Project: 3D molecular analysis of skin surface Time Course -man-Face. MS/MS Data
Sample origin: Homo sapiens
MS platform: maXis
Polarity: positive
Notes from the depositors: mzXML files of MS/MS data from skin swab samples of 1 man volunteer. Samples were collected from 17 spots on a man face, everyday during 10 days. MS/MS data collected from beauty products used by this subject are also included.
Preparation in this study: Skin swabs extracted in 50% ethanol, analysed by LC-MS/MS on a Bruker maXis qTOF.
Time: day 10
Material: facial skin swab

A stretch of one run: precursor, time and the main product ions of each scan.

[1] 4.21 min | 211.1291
peakList = {
    121.0969: 38,
    123.1136: 37,
    125.9856: 100,
    133.1002: 69,
    161.1317: 28,
    169.0122: 39,
    175.1185: 6,
    177.0756: 35,
    193.0712: 23,
    193.8907: 38,
    195.1370: 26,
    208.9031: 10,
    209.0824: 71,
    209.1070: 36
}

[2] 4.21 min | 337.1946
peakList = {
    119.0838: 22,
    195.0842: 29,
    227.1251: 22,
    234.1860: 27,
    237.1160: 39,
    241.0922: 29,
    259.1667: 24,
    268.9660: 24,
    289.1440: 26,
    296.2091: 25,
    298.0961: 27,
    335.1801: 23,
    335.2363: 23,
    337.1994: 100
}

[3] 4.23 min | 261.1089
peakList = {
    149.1308: 20,
    153.0746: 20,
    162.1184: 6,
    193.1237: 18,
    203.0702: 14,
    205.1858: 15,
    221.2248: 24,
    227.0590: 17,
    235.1249: 22,
    243.2229: 24,
    259.1345: 19,
    259.1633: 23,
    259.2082: 27,
    261.1096: 100
}

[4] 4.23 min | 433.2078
peakList = {
    111.0447: 22,
    165.1635: 23,
    261.1118: 23,
    275.2001: 23,
    288.0450: 23,
    309.1900: 26,
    311.2337: 23,
    345.2141: 31,
    401.2113: 24,
    406.0174: 21,
    414.2212: 32,
    414.2520: 24,
    431.2118: 24,
    433.2126: 100
}

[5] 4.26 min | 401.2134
peakList = {
    125.0914: 36,
    156.9552: 32,
    157.0998: 38,
    171.0912: 34,
    183.1090: 35,
    213.1155: 58,
    227.1281: 37,
    233.2610: 42,
    241.1014: 35,
    243.0927: 32,
    331.1747: 37,
    372.4296: 37,
    385.2477: 34,
    401.2133: 100
}

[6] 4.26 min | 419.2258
peakList = {
    93.0726: 31,
    115.0505: 29,
    122.0955: 27,
    231.1255: 76,
    232.1225: 29,
    245.1419: 47,
    247.1497: 31,
    283.1613: 30,
    351.1153: 29,
    367.1289: 28,
    399.2405: 33,
    400.2791: 28,
    401.2172: 100,
    402.2406: 34
}

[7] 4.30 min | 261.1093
peakList = {
    149.0652: 8,
    177.1602: 7,
    179.1047: 6,
    183.0766: 9,
    188.0297: 10,
    195.0253: 13,
    198.9532: 9,
    203.0673: 9,
    223.1769: 8,
    229.2596: 7,
    237.1495: 10,
    259.1152: 18,
    259.2274: 9,
    261.1084: 100
}

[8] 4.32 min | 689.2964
peakList = {
    168.0769: 7,
    261.1345: 6,
    353.2181: 6,
    385.1422: 7,
    481.2693: 8,
    499.1950: 8,
    543.2285: 8,
    561.2616: 8,
    587.0282: 8,
    605.0397: 7,
    655.1852: 7,
    658.5927: 9,
    685.8165: 6,
    689.3008: 100
}

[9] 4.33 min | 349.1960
peakList = {
    148.0755: 41,
    172.8843: 34,
    173.1179: 37,
    182.1730: 31,
    237.1344: 41,
    254.2590: 38,
    269.9854: 39,
    277.2113: 42,
    300.0442: 32,
    329.1026: 38,
    330.2613: 53,
    334.0568: 37,
    347.1900: 59,
    349.1953: 100
}

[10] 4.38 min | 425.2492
peakList = {
    116.0690: 34,
    138.0642: 40,
    181.0118: 46,
    187.9699: 34,
    209.0529: 33,
    223.1326: 31,
    275.0419: 48,
    282.0573: 31,
    325.1502: 35,
    387.1723: 34,
    406.2665: 36,
    422.2517: 33,
    423.2327: 33,
    425.2457: 100
}

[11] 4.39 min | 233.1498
peakList = {
    112.9615: 11,
    117.0681: 13,
    123.0783: 13,
    135.0453: 13,
    164.9232: 13,
    191.1099: 14,
    193.2039: 17,
    197.0349: 16,
    205.0177: 7,
    211.0604: 9,
    216.0191: 12,
    216.9387: 11,
    231.1138: 4,
    233.1534: 100
}

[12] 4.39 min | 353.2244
peakList = {
    138.8932: 12,
    167.0386: 15,
    220.0512: 11,
    239.1214: 12,
    264.1309: 10,
    281.1287: 11,
    288.6940: 12,
    293.1649: 11,
    299.0693: 12,
    345.2956: 14,
    350.1873: 10,
    351.1596: 10,
    351.2156: 44,
    353.2285: 100
}

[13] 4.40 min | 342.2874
peakList = {
    105.0274: 40,
    125.0936: 30,
    132.9005: 35,
    137.0557: 32,
    137.0929: 38,
    248.1739: 31,
    265.1799: 35,
    273.1800: 33,
    300.1580: 30,
    304.2684: 38,
    313.1962: 37,
    328.1861: 40,
    342.2842: 99,
    342.2886: 100
}

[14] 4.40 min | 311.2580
peakList = {
    121.1078: 40,
    125.1337: 52,
    155.1104: 43,
    171.1252: 36,
    173.1197: 30,
    215.1658: 37,
    223.1253: 47,
    276.2180: 31,
    279.2198: 42,
    295.1789: 33,
    306.0728: 48,
    309.1322: 100,
    309.1530: 35,
    309.1902: 31
}

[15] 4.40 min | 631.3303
peakList = {
    226.9571: 59,
    229.1151: 75,
    265.1508: 56,
    291.1577: 85,
    291.9904: 50,
    401.1555: 65,
    447.1413: 81,
    454.2100: 66,
    487.4321: 100,
    495.8566: 57,
    505.2699: 57,
    538.8305: 53,
    627.2609: 93,
    628.3530: 51
}

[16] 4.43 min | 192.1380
peakList = {
    75.9487: 26,
    99.0805: 28,
    119.0463: 42,
    135.0521: 21,
    162.1210: 18,
    163.1159: 29,
    192.1408: 100
}

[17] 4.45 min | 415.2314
peakList = {
    105.0050: 21,
    155.1129: 23,
    167.0669: 28,
    171.1053: 20,
    174.0587: 22,
    189.1012: 21,
    227.1250: 24,
    251.0889: 22,
    271.2556: 24,
    397.2253: 24,
    398.2190: 24,
    412.2354: 23,
    413.2719: 20,
    415.2293: 100
}

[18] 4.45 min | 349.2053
peakList = {
    125.0980: 55,
    151.1085: 46,
    165.0842: 43,
    187.1240: 75,
    188.1171: 38,
    239.1277: 42,
    249.1407: 45,
    265.1443: 65,
    291.0762: 37,
    334.2008: 51,
    342.1701: 56,
    347.1843: 62,
    347.2399: 40,
    349.2080: 100
}

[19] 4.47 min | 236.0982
peakList = {
    79.9994: 79,
    107.0832: 64,
    109.9672: 30,
    124.9890: 85,
    125.0980: 70,
    149.0580: 79,
    153.0598: 100,
    153.0943: 89,
    160.9044: 81,
    161.0231: 55,
    163.1109: 81,
    175.1158: 53,
    189.1066: 85,
    193.1320: 60
}

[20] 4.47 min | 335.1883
peakList = {
    150.0681: 85,
    159.1169: 87,
    179.1767: 85,
    187.1248: 100,
    217.8102: 52,
    223.1295: 62,
    227.0591: 88,
    235.0578: 71,
    239.1307: 88,
    283.0909: 90,
    292.9911: 62,
    309.1096: 62,
    333.1780: 81,
    335.1844: 60
}

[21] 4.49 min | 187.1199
peakList = {
    99.1341: 19,
    105.0560: 14,
    113.1499: 19,
    123.0872: 17,
    128.9811: 17,
    163.1160: 15,
    185.1373: 14,
    187.1223: 100
}

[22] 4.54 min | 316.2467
peakList = {
    105.9925: 39,
    161.0030: 36,
    243.1425: 30,
    257.1554: 41,
    257.1809: 44,
    263.0712: 29,
    312.8197: 43,
    316.2422: 100
}

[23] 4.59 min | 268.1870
peakList = {
    105.0663: 33,
    130.0753: 33,
    140.8400: 47,
    179.0384: 37,
    207.2010: 44,
    209.1192: 37,
    229.0612: 39,
    229.2178: 43,
    233.2187: 45,
    249.2289: 30,
    250.1724: 38,
    251.0767: 38,
    266.0074: 30,
    268.1903: 100
}

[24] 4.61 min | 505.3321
peakList = {
    108.0556: 14,
    158.9263: 12,
    210.1248: 15,
    231.0565: 12,
    250.1801: 13,
    281.1456: 15,
    389.2273: 12,
    407.4590: 15,
    426.2929: 13,
    437.1980: 12,
    491.2806: 12,
    502.2373: 13,
    503.6120: 14,
    505.3347: 100
}

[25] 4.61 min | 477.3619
peakList = {
    93.0516: 20,
    121.0335: 16,
    129.1101: 12,
    174.1061: 14,
    189.0384: 16,
    245.1172: 19,
    249.1440: 13,
    250.1775: 100,
    251.1820: 23,
    252.1943: 13,
    319.1526: 13,
    441.2691: 14,
    467.7433: 18,
    475.2684: 14
}

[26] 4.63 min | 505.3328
peakList = {
    155.1056: 12,
    181.2315: 13,
    185.0508: 14,
    275.2104: 12,
    318.2217: 14,
    353.7423: 15,
    398.0328: 17,
    417.2028: 16,
    445.2583: 14,
    458.2831: 13,
    497.2719: 13,
    502.3800: 14,
    503.2994: 20,
    505.3349: 100
}

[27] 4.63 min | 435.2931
peakList = {
    188.9235: 71,
    255.2317: 100,
    334.2135: 71,
    340.1046: 83,
    349.2013: 92,
    370.2132: 78,
    384.8341: 83,
    387.1372: 83,
    407.1377: 86,
    411.2402: 78,
    415.2050: 76,
    415.2473: 85,
    432.2639: 83,
    433.2518: 73
}

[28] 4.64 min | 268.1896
peakList = {
    98.0000: 23,
    109.8943: 20,
    115.0741: 21,
    134.9968: 18,
    151.0818: 26,
    158.9539: 23,
    206.1566: 23,
    226.9964: 19,
    229.2205: 45,
    243.8506: 18,
    251.1965: 27,
    252.2069: 21,
    254.2529: 16,
    268.1882: 100
}

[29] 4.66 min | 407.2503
peakList = {
    95.0513: 25,
    101.0579: 30,
    121.0427: 27,
    121.1146: 29,
    135.0963: 23,
    183.1146: 21,
    250.1787: 25,
    277.2216: 26,
    293.1686: 23,
    299.1764: 24,
    388.2502: 26,
    405.1844: 26,
    405.2202: 24,
    407.2528: 100
}

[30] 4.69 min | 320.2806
peakList = {
    84.9846: 37,
    97.0584: 43,
    121.8911: 36,
    130.0775: 46,
    208.1761: 32,
    236.1578: 42,
    238.2269: 39,
    279.1701: 43,
    284.2543: 55,
    297.1314: 32,
    301.9850: 51,
    302.2742: 34,
    303.2834: 36,
    320.2807: 100
}

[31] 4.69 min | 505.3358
peakList = {
    183.0418: 41,
    230.0924: 37,
    231.1351: 45,
    249.1596: 40,
    271.1608: 40,
    277.1519: 37,
    302.2652: 44,
    332.1644: 48,
    340.1522: 33,
    445.2581: 37,
    463.1659: 42,
    503.2591: 78,
    503.3102: 44,
    505.3285: 100
}

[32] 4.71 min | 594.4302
peakList = {
    117.0854: 22,
    130.0729: 27,
    193.1238: 28,
    225.1080: 34,
    226.9526: 25,
    229.0730: 31,
    257.0786: 26,
    293.1637: 28,
    293.2535: 47,
    324.2541: 100,
    363.2191: 26,
    395.2143: 32,
    554.3204: 25,
    557.7698: 29
}

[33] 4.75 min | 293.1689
peakList = {
    95.0592: 51,
    112.0877: 52,
    123.0404: 60,
    124.0430: 59,
    151.0720: 97,
    155.0808: 53,
    183.1000: 100,
    257.1873: 52,
    276.2453: 49,
    277.2135: 57,
    291.1273: 46,
    291.1545: 46,
    291.2360: 46,
    293.1664: 46
}

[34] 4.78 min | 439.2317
peakList = {
    119.0817: 78,
    151.0475: 69,
    306.1753: 76,
    319.2236: 58,
    325.1970: 58,
    367.1902: 73,
    371.8885: 64,
    384.2447: 68,
    411.2159: 69,
    436.2496: 93,
    437.1522: 63,
    437.1813: 76,
    437.2489: 100,
    437.2821: 69
}

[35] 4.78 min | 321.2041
peakList = {
    133.0843: 44,
    179.0676: 21,
    219.2108: 29,
    235.2106: 41,
    245.1203: 44,
    253.1306: 28,
    263.1422: 47,
    303.1864: 31,
    303.2287: 47,
    303.9875: 25,
    305.1754: 33,
    319.1854: 89,
    319.2343: 36,
    321.2078: 100
}

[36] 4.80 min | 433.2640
peakList = {
    225.1022: 34,
    242.2341: 31,
    271.2068: 40,
    331.8962: 42,
    335.1274: 32,
    365.2777: 100,
    366.2761: 31,
    407.2059: 38,
    413.2197: 39,
    415.2784: 33,
    417.2592: 34,
    423.2328: 37,
    431.3251: 32,
    433.2637: 57
}

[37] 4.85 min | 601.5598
peakList = {
    126.1018: 22,
    189.1121: 17,
    219.1134: 21,
    221.1657: 17,
    240.2318: 100,
    301.2867: 55,
    302.2832: 37,
    323.2579: 42,
    324.2731: 16,
    327.6599: 20,
    337.1633: 16,
    493.1126: 18,
    598.2787: 15,
    599.3306: 18
}

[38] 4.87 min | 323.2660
peakList = {
    138.1248: 12,
    150.1705: 17,
    163.9609: 15,
    165.1583: 13,
    166.1369: 16,
    262.2124: 18,
    265.1150: 18,
    280.2316: 13,
    285.2683: 12,
    293.1000: 12,
    321.0929: 13,
    321.2053: 22,
    321.2355: 14,
    323.2664: 100
}

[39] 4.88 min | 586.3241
peakList = {
    151.0694: 42,
    172.1470: 42,
    182.9097: 48,
    227.1370: 55,
    243.1546: 66,
    295.1754: 44,
    418.7688: 52,
    444.7580: 46,
    455.2751: 47,
    463.0926: 52,
    466.2159: 45,
    501.7684: 46,
    560.2682: 45,
    586.3240: 100
}

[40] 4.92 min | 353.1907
peakList = {
    75.9801: 33,
    111.0890: 25,
    149.0582: 33,
    192.0468: 30,
    239.0448: 25,
    239.1372: 32,
    245.0394: 25,
    283.0980: 29,
    294.0759: 27,
    312.1760: 26,
    315.0733: 30,
    334.2404: 27,
    351.2115: 45,
    353.1930: 100
}

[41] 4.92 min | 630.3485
peakList = {
    178.1208: 44,
    285.1512: 55,
    305.1582: 42,
    316.2968: 42,
    371.1828: 43,
    406.1826: 39,
    436.8237: 57,
    564.8104: 49,
    586.3203: 42,
    592.0789: 42,
    600.3405: 44,
    612.0618: 52,
    627.4312: 53,
    630.3478: 100
}

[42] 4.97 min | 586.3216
peakList = {
    171.1355: 24,
    213.9707: 15,
    281.2666: 18,
    285.0200: 18,
    309.2394: 18,
    467.2614: 18,
    564.6588: 21,
    572.2703: 15,
    573.2753: 16,
    575.3310: 16,
    575.8372: 18,
    583.3200: 16,
    584.3265: 16,
    586.3264: 100
}

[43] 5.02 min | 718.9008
peakList = {
    110.0748: 20,
    133.1049: 20,
    155.0683: 22,
    158.9663: 20,
    211.0463: 20,
    233.0665: 21,
    288.1465: 22,
    523.2646: 23,
    569.2886: 24,
    596.3380: 20,
    697.3313: 22,
    707.4324: 41,
    716.4301: 23,
    718.9050: 100
}

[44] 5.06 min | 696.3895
peakList = {
    161.0132: 21,
    198.8946: 17,
    325.2114: 16,
    339.2390: 17,
    396.2758: 20,
    421.1105: 20,
    422.2386: 22,
    464.3105: 17,
    536.2886: 22,
    600.2429: 18,
    642.8093: 23,
    660.1931: 26,
    684.3898: 18,
    696.3904: 100
}

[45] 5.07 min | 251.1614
peakList = {
    102.0405: 77,
    107.0833: 85,
    115.0762: 82,
    156.9902: 62,
    193.1626: 55,
    209.1306: 100,
    249.1442: 68,
    249.1942: 57
}

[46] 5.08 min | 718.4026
peakList = {
    189.0822: 48,
    216.8626: 56,
    306.8676: 52,
    326.1488: 51,
    400.7176: 55,
    461.1764: 51,
    475.2674: 58,
    582.5334: 48,
    688.3577: 55,
    691.1227: 52,
    707.9357: 54,
    714.9006: 71,
    716.3914: 55,
    718.3977: 100
}

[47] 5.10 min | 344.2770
peakList = {
    119.0882: 10,
    144.9031: 10,
    213.0865: 9,
    233.1544: 9,
    240.2290: 10,
    252.9945: 12,
    277.1427: 9,
    285.2122: 17,
    307.9073: 10,
    320.1738: 10,
    321.8319: 9,
    325.2893: 11,
    328.2765: 8,
    344.2777: 100
}

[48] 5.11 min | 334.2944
peakList = {
    143.0737: 19,
    171.0991: 16,
    222.1078: 21,
    235.0977: 16,
    241.1047: 19,
    248.0895: 23,
    299.2722: 19,
    315.1932: 19,
    316.2683: 31,
    316.2941: 28,
    332.0702: 21,
    332.2043: 17,
    332.3171: 36,
    334.2921: 100
}

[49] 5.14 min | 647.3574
peakList = {
    117.0855: 17,
    135.0847: 23,
    156.9478: 21,
    158.9564: 18,
    162.9408: 17,
    183.0957: 23,
    359.1683: 18,
    365.1641: 25,
    387.2037: 19,
    536.0626: 19,
    602.9862: 31,
    606.9661: 17,
    607.1672: 21,
    647.3574: 100
}

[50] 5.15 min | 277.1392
peakList = {
    93.0304: 11,
    145.9303: 12,
    177.7888: 8,
    179.1821: 12,
    199.0292: 11,
    209.1507: 11,
    215.0346: 9,
    251.1080: 8,
    255.2916: 9,
    269.7794: 7,
    275.1095: 7,
    275.1343: 9,
    275.3456: 7,
    277.1394: 100
}

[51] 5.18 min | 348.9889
peakList = {
    93.0362: 79,
    151.1111: 61,
    211.0895: 77,
    274.9891: 65,
    279.1202: 88,
    287.1981: 100,
    295.2338: 65,
    301.2177: 82,
    302.8881: 86,
    308.1210: 88,
    309.1203: 72,
    312.2602: 67,
    316.2223: 86,
    330.2917: 82
}

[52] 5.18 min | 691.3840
peakList = {
    201.0504: 35,
    207.1006: 36,
    211.0866: 37,
    312.2813: 38,
    365.2058: 44,
    366.2906: 41,
    381.1959: 38,
    425.0280: 35,
    437.1978: 35,
    470.0878: 45,
    486.9053: 42,
    647.3281: 37,
    689.3072: 35,
    691.3915: 100
}

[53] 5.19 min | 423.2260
peakList = {
    102.0083: 8,
    145.0708: 6,
    183.1076: 6,
    257.2096: 5,
    283.1581: 5,
    284.1503: 6,
    293.1616: 6,
    338.1326: 5,
    343.1651: 5,
    359.6926: 6,
    394.3958: 5,
    421.2545: 7,
    421.2900: 8,
    423.2276: 100
}

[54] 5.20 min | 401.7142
peakList = {
    129.0648: 64,
    131.0486: 59,
    133.0888: 57,
    188.0900: 57,
    202.9938: 73,
    239.1524: 74,
    287.8932: 69,
    364.2631: 60,
    383.2888: 60,
    384.2869: 79,
    399.2208: 73,
    399.2605: 63,
    399.3003: 100,
    401.7163: 93
}

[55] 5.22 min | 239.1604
peakList = {
    81.9516: 17,
    197.0266: 15,
    203.1781: 14,
    205.0605: 20,
    220.1162: 18,
    223.1057: 14,
    223.1355: 18,
    223.2038: 14,
    224.1713: 17,
    227.2211: 15,
    237.1114: 47,
    237.1466: 15,
    237.2600: 16,
    239.1605: 100
}

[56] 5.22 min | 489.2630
peakList = {
    98.9598: 9,
    103.0582: 15,
    125.0958: 10,
    149.0945: 9,
    171.1302: 8,
    215.1075: 8,
    232.7384: 9,
    260.1031: 8,
    273.1176: 10,
    281.2054: 10,
    282.8968: 14,
    332.7303: 9,
    478.2743: 11,
    489.2642: 100
}

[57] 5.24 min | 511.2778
peakList = {
    117.0919: 15,
    119.0881: 13,
    171.0599: 15,
    171.1172: 13,
    215.0958: 13,
    227.0831: 16,
    230.0711: 19,
    242.9220: 15,
    308.1342: 16,
    375.1732: 13,
    509.2371: 22,
    509.3449: 18,
    509.7762: 17,
    511.2765: 100
}

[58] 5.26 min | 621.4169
peakList = {
    251.1647: 8,
    264.2750: 7,
    289.1677: 7,
    329.2579: 6,
    374.2756: 7,
    475.8574: 7,
    486.8656: 7,
    494.1829: 6,
    534.9477: 10,
    541.3376: 7,
    601.3497: 9,
    602.6682: 7,
    619.3794: 11,
    621.4179: 100
}

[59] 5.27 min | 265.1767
peakList = {
    123.1181: 40,
    161.1343: 45,
    200.9205: 37,
    205.1574: 36,
    226.0765: 43,
    227.0382: 50,
    227.0952: 59,
    229.1905: 44,
    231.2076: 37,
    243.0772: 55,
    249.1846: 37,
    263.1270: 37,
    263.1598: 44,
    265.1741: 100
}

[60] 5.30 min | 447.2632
peakList = {
    102.0626: 52,
    171.1407: 40,
    195.0676: 44,
    206.0793: 42,
    281.2690: 40,
    308.0645: 42,
    367.1863: 47,
    401.0641: 46,
    402.6840: 48,
    428.2057: 42,
    444.8886: 44,
    445.2380: 100,
    445.7527: 83,
    447.2670: 69
}
